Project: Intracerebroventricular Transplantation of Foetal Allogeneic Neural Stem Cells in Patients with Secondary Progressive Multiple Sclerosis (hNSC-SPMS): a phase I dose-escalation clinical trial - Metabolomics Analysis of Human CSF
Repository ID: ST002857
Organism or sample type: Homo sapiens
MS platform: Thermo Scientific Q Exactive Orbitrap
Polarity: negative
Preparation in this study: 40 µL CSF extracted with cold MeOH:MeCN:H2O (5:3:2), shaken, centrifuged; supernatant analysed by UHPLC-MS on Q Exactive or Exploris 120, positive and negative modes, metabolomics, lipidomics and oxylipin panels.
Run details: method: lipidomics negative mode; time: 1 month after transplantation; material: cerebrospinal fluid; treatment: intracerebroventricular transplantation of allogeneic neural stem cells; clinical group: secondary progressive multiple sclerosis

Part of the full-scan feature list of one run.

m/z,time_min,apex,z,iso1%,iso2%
220.996,4.71,6.4e4,-,-,-
329.022,4.71,4.0e4,1,37,32
157.035,4.71,3.7e4,-,-,-
222.977,4.71,3.0e4,-,-,-
174.992,4.71,2.5e4,-,-,-
189.007,4.71,2.5e4,-,-,-
394.982,4.71,2.3e4,-,-,-
501.027,4.71,1.9e4,-,-,-
247.014,4.71,1.9e4,-,-,-
341.110,4.71,1.6e4,-,-,-
346.012,4.71,1.6e4,-,-,-
212.948,4.71,1.5e4,-,-,-
188.971,4.71,1.4e4,-,-,-
259.122,4.71,1.1e4,-,-,-
238.990,4.72,5.0e4,-,-,-
237.992,4.72,3.9e4,-,-,-
441.018,4.72,3.3e4,-,-,-
284.991,4.72,3.0e4,-,-,-
392.966,4.72,2.9e4,-,-,-
379.004,4.72,2.6e4,-,-,-
377.986,4.72,2.1e4,-,-,-
378.984,4.72,2.0e4,-,-,-
254.949,4.72,2.0e4,-,-,-
456.996,4.72,1.8e4,-,-,-
274.962,4.72,1.4e4,-,-,-
258.984,4.72,1.4e4,-,-,-
434.219,4.72,1.3e4,-,-,-
279.076,4.72,1.2e4,-,-,-
380.006,4.72,1.2e4,-,-,-
427.003,4.72,1.2e4,-,-,-
476.985,4.72,1.2e4,-,-,-
172.993,4.72,1.1e4,-,-,-
232.998,4.72,1.1e4,-,-,-
269.013,4.72,4.2e4,-,-,-
303.023,4.72,3.2e4,-,-,-
425.041,4.72,2.6e4,-,-,-
243.953,4.72,2.3e4,-,-,-
524.112,4.72,2.0e4,-,-,-
351.017,4.72,1.9e4,-,-,-
223.376,4.72,1.9e4,-,-,-
386.984,4.72,1.4e4,-,-,-
286.001,4.72,1.3e4,-,-,-
211.919,4.72,8.2e3,-,-,-
365.032,4.73,5.7e4,-,-,-
381.010,4.73,4.9e4,-,-,-
238.892,4.73,3.7e4,-,-,-
318.994,4.73,3.1e4,-,-,-
194.981,4.73,2.8e4,-,-,-
178.950,4.73,2.7e4,-,-,-
276.932,4.73,2.2e4,-,-,-
174.954,4.73,2.1e4,-,-,-
194.928,4.73,2.1e4,-,-,-
161.010,4.73,2.0e4,-,-,-
463.013,4.73,1.9e4,-,-,-
190.986,4.73,1.6e4,-,-,-
317.977,4.73,1.4e4,-,-,-
215.005,4.73,1.4e4,-,-,-
168.002,4.73,1.3e4,-,-,-
220.960,4.73,1.2e4,-,-,-
305.023,4.74,6.9e4,-,-,-
141.052,4.74,4.7e4,-,-,-
238.969,4.74,3.9e4,-,-,-
400.999,4.74,3.5e4,-,-,-
325.017,4.74,3.4e4,-,-,-
260.954,4.74,3.3e4,-,-,-
316.979,4.74,3.3e4,-,-,-
398.983,4.74,3.0e4,-,-,-
282.949,4.74,2.6e4,-,-,-
447.035,4.74,2.3e4,-,-,-
142.019,4.74,2.2e4,-,-,-
172.957,4.74,2.1e4,-,-,-
407.021,4.74,2.1e4,-,-,-
271.941,4.74,2.0e4,-,-,-
260.874,4.74,2.0e4,-,-,-
345.016,4.74,1.8e4,-,-,-
127.000,4.74,1.8e4,-,-,-
243.014,4.74,1.7e4,-,-,-
137.027,4.74,1.6e4,-,-,-
229.930,4.74,1.5e4,-,-,-
196.994,4.74,1.4e4,-,-,-
291.008,4.74,1.3e4,-,-,-
480.986,4.74,1.3e4,-,-,-
373.011,4.74,1.2e4,-,-,-
286.203,4.74,8.2e3,-,-,-
159.975,4.75,4.0e4,-,-,-
284.170,4.75,1.3e4,-,-,-
272.151,4.75,8.6e3,-,-,-
139.050,4.75,7.8e3,-,-,-
156.980,4.76,1.7e4,-,-,-
226.108,4.76,1.1e4,-,-,-
174.933,4.76,1.0e4,-,-,-
217.119,4.76,1.0e4,-,-,-
214.108,4.76,9.1e3,-,-,-
243.135,4.76,8.9e3,-,-,-
204.124,4.76,7.9e3,-,-,-
131.060,4.76,7.7e3,-,-,-
240.124,4.76,7.5e3,-,-,-
168.077,4.76,7.4e3,-,-,-
322.178,4.76,7.3e3,-,-,-
130.086,4.76,7.2e3,-,-,-
543.120,4.77,1.4e4,-,-,-
669.121,4.77,8.0e3,-,-,-
280.167,4.77,7.7e3,-,-,-
252.135,4.77,7.1e3,-,-,-
313.178,4.77,5.7e3,-,-,-
210.066,4.78,8.7e3,-,-,-
181.009,4.78,7.3e3,-,-,-
134.060,4.78,6.7e3,-,-,-
260.141,4.78,6.6e3,-,-,-
431.033,4.78,1.0e4,-,-,-
243.053,4.78,9.1e3,-,-,-
448.083,4.78,7.5e3,-,-,-
232.155,4.78,6.7e3,-,-,-
261.136,4.78,5.7e3,-,-,-
525.134,4.79,9.7e3,-,-,-
427.019,4.79,8.6e3,-,-,-
331.959,4.79,7.8e3,-,-,-
449.062,4.79,7.8e3,-,-,-
308.162,4.79,7.6e3,-,-,-
222.936,4.79,6.8e3,-,-,-
222.114,4.79,6.7e3,-,-,-
449.099,4.80,1.7e4,-,-,-
505.052,4.80,1.0e4,-,-,-
299.051,4.80,9.0e3,-,-,-
596.122,4.80,8.5e3,-,-,-
341.208,4.80,8.1e3,-,-,-
250.145,4.80,7.4e3,-,-,-
242.061,4.80,7.1e3,-,-,-
285.271,4.80,6.6e3,-,-,-
143.082,4.80,6.7e3,-,-,-
389.291,4.81,5.7e4,1,25,-
672.100,4.81,2.9e4,-,-,-
449.044,4.81,2.0e4,-,-,-
597.100,4.81,1.0e4,-,-,-
361.260,4.81,9.1e3,-,-,-
264.182,4.81,8.9e3,-,-,-
176.858,4.81,8.5e3,-,-,-
491.091,4.81,8.4e3,-,-,-
316.058,4.81,6.9e3,-,-,-
314.969,4.81,6.4e3,-,-,-
581.104,4.82,2.6e4,1,50,34
673.098,4.82,2.3e4,1,55,-
611.133,4.82,1.2e4,-,-,-
352.982,4.82,1.2e4,-,-,-
392.074,4.82,1.1e4,-,-,-
232.062,4.82,8.2e3,-,-,-
438.822,4.82,7.7e3,-,-,-
492.991,4.82,7.5e3,-,-,-
229.025,4.82,7.4e3,-,-,-
317.073,4.82,6.8e3,-,-,-
359.084,4.82,6.7e3,-,-,-
410.988,4.83,1.9e4,-,-,-
247.018,4.83,1.9e4,-,-,-
282.995,4.83,8.7e3,-,-,-
747.137,4.83,8.6e3,-,-,-
165.019,4.83,7.5e3,-,-,-
270.979,4.83,7.3e3,-,-,-
403.270,4.83,6.1e3,-,-,-
272.884,4.83,5.4e3,-,-,-
434.949,4.83,9.5e3,-,-,-
450.044,4.83,8.3e3,-,-,-
612.134,4.83,8.3e3,-,-,-
221.067,4.83,7.4e3,-,-,-
377.004,4.83,7.1e3,-,-,-
285.207,4.83,6.8e3,-,-,-
523.062,4.83,5.1e3,-,-,-
671.100,4.84,4.8e4,-,-,-
433.121,4.84,1.0e4,-,-,-
299.259,4.84,7.4e3,-,-,-
298.247,4.84,7.0e3,-,-,-
247.054,4.84,6.6e3,-,-,-
263.140,4.84,5.2e3,-,-,-
368.977,4.85,9.4e3,-,-,-
655.160,4.85,8.1e3,-,-,-
254.221,4.85,7.8e3,-,-,-
287.010,4.85,5.7e3,-,-,-
155.070,4.85,8.2e3,-,-,-
376.907,4.87,8.8e3,-,-,-
173.081,4.87,7.5e3,-,-,-
212.093,4.87,7.1e3,-,-,-
184.134,4.87,6.0e3,-,-,-
242.867,4.87,6.0e3,-,-,-
196.901,4.88,1.0e4,-,-,-
272.151,4.88,5.7e3,-,-,-
271.192,4.89,5.1e3,-,-,-
405.286,4.89,8.4e3,-,-,-
201.859,4.89,7.7e3,-,-,-
212.140,4.90,6.5e3,-,-,-
167.118,4.90,5.8e3,-,-,-
221.025,4.91,1.1e4,-,-,-
346.056,4.91,6.8e3,-,-,-
191.118,4.91,5.2e3,-,-,-
196.134,4.92,5.1e3,-,-,-
228.932,4.92,5.0e3,-,-,-
169.123,4.92,6.6e3,-,-,-
137.035,4.93,6.7e3,-,-,-
196.061,4.93,6.4e3,-,-,-
192.911,4.96,8.2e3,-,-,-
266.862,4.96,7.0e3,-,-,-
